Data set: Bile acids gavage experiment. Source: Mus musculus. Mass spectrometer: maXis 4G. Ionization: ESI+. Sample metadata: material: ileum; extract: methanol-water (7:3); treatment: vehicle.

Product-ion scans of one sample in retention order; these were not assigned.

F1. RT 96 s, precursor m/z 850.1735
106.071	4
185.166	3
199.120	3
204.084	4
229.154	100
230.159	14
231.169	15
232.170	6
285.128	3
307.965	3
312.089	3
366.133	3
807.991	15
831.362	3

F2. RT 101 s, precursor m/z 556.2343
83.062	10
110.072	100
111.077	12
167.091	32
195.086	84
196.090	15
247.129	12
288.080	11
292.100	11
310.110	27
425.141	26
443.145	12
510.242	12
556.234	35

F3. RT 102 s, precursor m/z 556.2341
83.064	5
110.072	100
111.057	5
138.067	7
167.091	21
195.088	59
216.085	6
238.128	5
292.100	8
310.111	15
425.143	13
426.143	7
443.150	9
556.233	15

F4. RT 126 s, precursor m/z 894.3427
126.062	7
145.057	6
181.095	5
331.117	7
344.173	5
438.220	6
464.093	9
483.665	6
616.068	5
642.226	5
660.738	6
730.251	7
830.782	5
894.347	100

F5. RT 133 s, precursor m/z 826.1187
146.059	2
188.070	45
189.073	10
205.096	22
206.097	2
487.202	1
622.028	100
623.031	14
624.031	2

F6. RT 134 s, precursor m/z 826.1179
146.058	3
159.094	1
188.069	57
189.074	8
205.095	29
206.104	4
622.027	100
623.029	13
624.035	2

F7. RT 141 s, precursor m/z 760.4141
188.068	10
226.119	12
260.192	14
301.100	9
329.144	18
345.172	10
371.232	11
373.158	12
501.225	12
502.243	10
615.329	9
743.396	10
757.322	9
760.417	100

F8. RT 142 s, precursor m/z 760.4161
102.059	11
129.099	9
188.073	20
200.108	11
201.086	10
226.114	13
240.095	10
258.108	17
260.196	26
302.128	10
373.163	15
501.226	20
588.308	11
760.419	100

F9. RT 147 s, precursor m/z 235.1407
83.063	8
84.082	8
91.055	5
93.046	21
95.062	7
103.052	7
110.073	100
111.076	12
122.071	7
130.083	7
140.014	6
164.116	16
178.136	14
223.156	7

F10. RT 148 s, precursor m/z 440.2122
110.072	56
143.118	76
171.112	34
199.106	21
217.117	100
218.119	15
221.101	18
227.101	29
239.112	16
267.106	38
355.158	29
356.145	46
396.150	28
424.141	30

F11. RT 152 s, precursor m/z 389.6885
102.056	24
110.072	61
130.087	25
132.100	24
175.107	34
185.090	31
195.075	24
197.126	34
203.101	28
213.087	26
215.138	100
227.100	24
231.098	43
267.106	31

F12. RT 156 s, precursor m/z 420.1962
127.052	26
136.076	39
145.061	32
173.054	26
173.129	27
175.120	100
187.108	37
226.119	41
237.122	48
265.119	42
269.121	31
287.136	36
288.199	41
304.165	28

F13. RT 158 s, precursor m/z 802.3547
213.088	24
242.147	18
243.110	25
308.163	19
326.166	37
442.154	18
454.230	73
459.178	21
460.162	20
477.192	68
568.272	35
622.028	43
785.342	20
802.360	100

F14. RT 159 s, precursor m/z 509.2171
110.072	25
147.115	12
155.117	43
156.075	40
172.070	13
203.119	100
204.123	18
213.089	11
217.081	14
231.116	20
239.110	10
257.122	47
364.158	12
413.209	16

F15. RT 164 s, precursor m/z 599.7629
136.076	100
203.066	9
223.107	7
234.142	8
235.142	16
310.182	7
320.121	7
345.175	8
348.119	35
349.117	8
359.152	9
366.126	33
407.225	21
562.278	7

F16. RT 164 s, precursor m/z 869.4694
231.093	5
244.165	5
245.184	10
297.194	5
325.184	13
326.143	5
358.204	5
400.182	5
568.353	6
609.299	6
626.323	10
639.383	4
866.403	4
869.470	100

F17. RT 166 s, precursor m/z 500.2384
156.078	23
175.118	15
185.165	100
187.105	50
213.159	40
214.159	15
215.136	19
217.086	14
227.107	22
229.117	23
231.096	22
244.131	16
257.121	44
413.219	16

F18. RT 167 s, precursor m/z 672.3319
124.087	21
129.104	23
170.092	100
171.107	17
217.082	17
229.116	18
244.124	18
261.122	18
281.123	44
299.135	71
340.188	19
412.208	17
509.268	18
672.336	58

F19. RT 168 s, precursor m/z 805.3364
129.102	49
204.085	9
226.119	21
244.127	42
343.165	8
344.126	8
355.163	14
373.171	20
415.161	8
433.168	25
435.186	7
716.295	8
803.358	14
805.337	100

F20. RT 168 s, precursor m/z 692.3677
115.085	7
219.137	7
256.126	7
258.101	7
261.118	8
303.142	14
304.151	8
355.200	8
366.165	10
373.203	14
463.213	41
464.217	11
593.304	7
692.370	100

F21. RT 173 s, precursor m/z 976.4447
204.083	7
261.142	5
326.178	3
343.202	6
344.205	8
374.112	3
458.229	4
461.167	3
531.210	4
566.238	4
570.312	4
602.307	4
698.351	3
976.447	100

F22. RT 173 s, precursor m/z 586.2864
110.071	69
129.102	16
130.087	23
147.113	27
155.093	37
203.104	17
229.151	21
249.096	22
258.144	17
266.123	100
332.189	18
371.191	20
520.249	15
586.288	64

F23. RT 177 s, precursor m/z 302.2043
84.047	18
84.082	20
86.098	100
110.074	36
111.057	8
111.077	9
120.081	29
130.064	18
143.119	8
157.131	19
165.077	8
166.061	8
173.127	8
198.021	9

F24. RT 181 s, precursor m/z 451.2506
86.098	25
129.102	20
147.113	19
157.133	100
173.127	17
185.127	43
215.137	19
226.120	17
229.155	17
258.103	21
276.155	26
311.135	22
329.144	24
389.238	20

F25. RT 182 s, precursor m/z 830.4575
227.176	21
228.134	31
244.092	20
257.122	47
258.108	45
275.134	100
330.166	29
359.190	44
374.199	20
400.219	26
443.251	28
457.264	55
556.329	45
830.461	59

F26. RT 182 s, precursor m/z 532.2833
129.102	12
173.126	28
187.109	12
201.121	26
203.104	13
215.139	13
228.133	12
229.153	100
230.076	19
230.153	25
231.097	20
247.111	12
300.192	17
302.135	21

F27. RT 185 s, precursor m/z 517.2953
110.069	35
129.104	38
136.075	69
173.126	40
186.088	81
187.106	69
201.122	76
214.118	35
215.139	38
229.118	38
269.121	69
287.135	100
288.113	45
368.194	35

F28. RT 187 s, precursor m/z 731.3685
136.075	10
169.095	10
201.123	7
215.139	15
228.130	8
230.111	100
244.090	7
300.143	8
398.198	30
399.206	13
456.280	7
502.266	11
729.408	7
731.365	19

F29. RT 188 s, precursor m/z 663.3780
230.075	46
231.078	6
242.149	6
284.194	8
315.164	6
343.158	20
344.162	6
456.292	20
492.300	6
492.810	5
528.237	9
584.380	5
661.372	5
663.380	100

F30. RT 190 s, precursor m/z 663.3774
187.108	15
215.137	15
226.116	12
230.075	65
247.137	13
343.158	23
347.190	15
403.167	17
456.294	25
458.181	18
476.178	15
660.346	23
661.326	48
663.372	100

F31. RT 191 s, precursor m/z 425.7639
110.072	100
173.129	8
175.119	27
178.133	20
214.153	9
223.154	58
224.157	8
229.153	18
242.148	24
251.150	32
271.173	9
313.184	9
361.197	9
425.764	11

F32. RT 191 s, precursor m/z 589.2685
86.098	6
157.134	95
158.136	11
185.127	100
185.163	8
186.127	8
187.139	4
217.081	5
243.130	6
284.194	16
285.156	5
360.137	6
587.324	5
589.264	8

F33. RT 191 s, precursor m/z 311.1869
86.098	29
110.072	100
120.081	15
138.066	9
157.133	27
162.103	18
166.059	39
181.106	28
207.121	43
209.102	41
223.158	8
235.119	99
236.119	16
306.154	12

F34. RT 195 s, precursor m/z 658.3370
136.075	28
171.111	38
173.128	23
183.112	34
187.107	100
201.122	31
215.137	88
227.102	62
242.147	47
288.154	25
340.182	28
353.216	49
459.246	34
474.229	24

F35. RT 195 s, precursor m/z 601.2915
201.122	29
215.135	30
217.118	82
271.139	76
341.215	26
356.228	63
368.195	21
384.222	100
439.266	21
457.274	42
467.261	80
468.268	23
485.268	53
486.267	21

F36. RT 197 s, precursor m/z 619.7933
147.114	21
187.106	12
243.133	11
260.199	17
289.081	24
299.137	15
317.146	10
331.232	10
332.128	17
360.118	100
372.187	13
378.167	10
430.172	15
431.176	10

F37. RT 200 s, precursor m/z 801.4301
203.104	32
215.142	19
314.166	23
362.134	28
397.204	27
415.220	45
468.246	16
486.249	40
528.306	52
581.325	19
599.338	100
600.350	28
799.461	17
801.440	32

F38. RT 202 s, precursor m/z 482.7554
86.097	19
120.081	21
136.078	22
169.098	26
175.119	16
183.148	24
187.144	100
201.122	30
203.140	15
211.144	25
215.136	55
229.154	14
282.179	48
395.258	14

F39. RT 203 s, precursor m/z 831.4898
175.120	7
201.123	5
215.139	4
228.132	3
327.126	6
344.173	3
431.211	4
440.213	5
529.261	31
530.265	14
531.261	3
828.422	5
829.450	4
831.491	100

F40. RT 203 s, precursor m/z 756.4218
169.136	12
197.130	18
272.159	100
273.158	18
340.200	11
358.207	10
368.190	30
371.229	13
422.245	10
439.266	17
457.275	30
467.258	63
468.261	12
485.267	22

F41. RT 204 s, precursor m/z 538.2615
120.080	13
156.075	24
171.148	100
172.151	12
199.143	73
200.145	9
201.086	23
212.103	22
270.179	14
319.139	25
375.162	20
433.181	10
530.234	54
531.239	18

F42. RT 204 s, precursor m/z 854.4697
187.104	21
227.108	22
241.080	21
427.232	28
442.206	19
527.286	29
538.261	37
555.289	73
556.296	24
640.370	30
651.339	51
668.372	100
669.377	36
854.477	26

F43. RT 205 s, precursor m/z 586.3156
86.098	23
129.099	36
136.075	41
171.149	69
187.106	42
199.144	21
201.123	50
215.139	41
228.133	21
229.123	45
229.153	100
243.133	24
314.172	29
358.158	27

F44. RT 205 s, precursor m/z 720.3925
101.072	22
141.102	16
169.096	18
244.129	18
297.155	36
315.126	18
368.232	18
396.221	39
409.168	16
442.228	21
480.208	22
628.340	15
718.357	15
720.395	100

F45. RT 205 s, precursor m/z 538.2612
86.099	16
120.083	19
129.101	15
156.077	18
171.149	76
185.163	63
199.143	55
201.088	14
212.102	15
213.159	100
215.138	16
229.156	19
300.153	14
530.232	34

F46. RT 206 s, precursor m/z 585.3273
86.098	12
129.102	20
185.057	9
202.080	13
229.154	9
230.076	100
230.150	21
231.079	9
298.138	8
300.189	27
343.161	25
357.172	8
428.279	8
529.336	10

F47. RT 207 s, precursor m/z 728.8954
201.116	33
243.129	40
487.240	84
495.268	29
512.272	56
513.274	35
516.300	86
576.275	100
613.318	65
725.326	30
725.378	28
726.376	31
727.380	55
728.905	38

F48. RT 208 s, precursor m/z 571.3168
147.110	18
171.148	100
186.085	13
199.145	47
203.114	21
215.138	21
229.153	19
243.107	17
286.136	17
291.165	18
314.169	25
341.215	22
358.194	16
470.328	20

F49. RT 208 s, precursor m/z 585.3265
129.104	57
187.106	31
229.154	42
230.075	100
230.153	44
242.149	35
243.131	34
300.195	35
343.162	36
344.163	39
356.193	33
357.175	60
456.242	25
585.319	26

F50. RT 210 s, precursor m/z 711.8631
116.073	2
129.100	3
185.164	13
213.156	4
215.137	3
229.153	100
230.157	6
231.117	3
244.129	5
302.134	2
328.181	6
374.145	3
468.311	3
708.356	2

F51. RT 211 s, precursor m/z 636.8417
147.110	12
201.122	18
202.082	13
204.133	60
205.136	12
217.080	18
230.078	30
245.078	13
300.185	13
317.214	23
359.116	19
430.292	12
488.161	13
636.840	100

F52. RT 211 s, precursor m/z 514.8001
104.052	22
120.082	34
143.117	23
171.112	21
187.107	16
201.124	14
206.098	20
215.138	18
229.153	62
251.119	100
279.116	14
442.282	13
446.258	33
512.340	40

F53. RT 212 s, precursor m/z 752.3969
215.136	16
219.132	51
230.112	39
348.176	30
446.185	17
528.225	21
545.253	27
643.339	21
644.324	17
699.872	14
700.376	14
743.395	19
743.891	14
752.398	100

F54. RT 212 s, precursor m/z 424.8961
86.098	33
102.055	37
129.102	36
147.111	30
184.070	23
186.125	22
197.128	25
204.134	100
217.085	21
226.117	69
243.143	23
263.140	25
282.072	26
317.219	41

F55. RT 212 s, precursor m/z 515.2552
120.082	27
143.118	41
171.112	21
206.099	22
215.138	20
229.152	27
251.119	100
252.119	13
271.139	26
279.112	23
442.275	41
443.279	17
446.259	34
512.342	14

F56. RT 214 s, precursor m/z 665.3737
187.143	100
188.150	14
201.123	30
215.139	56
219.132	34
229.117	70
229.148	11
230.119	11
316.183	10
330.169	10
344.181	16
486.253	16
599.333	10
603.314	13

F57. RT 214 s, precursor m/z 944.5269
147.081	3
215.137	8
229.154	5
244.126	3
302.088	3
314.173	3
413.229	4
417.239	3
478.228	5
573.247	3
941.448	3
941.579	4
942.494	4
944.532	100

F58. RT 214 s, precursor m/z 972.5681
186.072	9
204.088	9
215.133	11
229.155	10
242.147	8
288.112	9
453.280	8
457.194	8
485.274	9
744.354	8
955.512	8
968.505	8
969.465	14
972.561	100

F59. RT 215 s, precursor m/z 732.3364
120.081	27
129.103	15
143.118	14
147.111	16
159.089	16
187.109	19
215.138	32
245.129	14
330.140	14
486.261	15
729.409	17
730.346	17
730.397	23
732.343	100

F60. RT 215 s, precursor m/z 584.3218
86.097	9
129.104	10
183.149	100
184.152	14
211.144	82
212.145	10
229.155	10
244.093	14
308.197	10
357.210	18
424.215	9
479.256	82
479.756	40
480.260	14
